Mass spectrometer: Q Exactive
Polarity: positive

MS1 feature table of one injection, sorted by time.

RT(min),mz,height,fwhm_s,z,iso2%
9.27,171.040,4.3e5,19,-,-
9.27,131.043,4.1e5,10,-,-
9.27,148.091,3.4e5,15,-,-
9.27,332.561,3.2e5,13,-,-
9.27,123.055,3.1e5,16,-,-
9.27,848.131,2.5e5,15,-,-
9.27,148.087,2.4e5,15,-,-
9.27,248.076,2.2e5,19,-,-
9.27,159.040,2.0e5,13,-,-
9.27,193.054,1.7e5,22,-,-
9.27,335.060,1.2e5,15,-,-
9.27,119.045,1.1e5,22,-,-
9.27,235.080,1.1e5,13,-,-
9.29,266.087,4.1e5,17,-,-
9.29,278.086,3.2e5,22,-,-
9.29,228.090,2.9e5,25,-,-
9.29,201.051,2.9e5,13,-,-
9.29,483.108,2.5e5,7,-,-
9.29,190.035,2.3e5,20,-,-
9.29,409.076,2.0e5,18,-,-
9.29,369.085,1.8e5,13,-,-
9.29,143.056,1.7e5,19,-,-
9.29,415.028,1.7e5,13,-,-
9.29,377.028,1.0e5,13,-,-
9.29,283.067,8.7e4,9,-,-
9.29,258.061,7.6e4,12,-,-
9.32,492.114,3.9e5,12,-,-
9.32,113.023,2.6e5,9,-,-
9.32,413.037,2.5e5,16,-,-
9.32,111.008,1.6e5,16,-,-
9.32,197.056,1.5e5,13,-,-
9.32,158.045,1.4e5,13,-,-
9.32,420.318,1.4e5,25,-,-
9.32,164.085,1.3e5,16,-,-
9.32,132.102,1.1e5,23,-,-
9.32,194.084,9.7e4,15,-,-
9.34,130.010,5.1e5,9,-,-
9.34,176.066,4.2e5,12,-,-
9.34,363.061,3.4e5,18,-,-
9.34,219.061,3.3e5,26,-,-
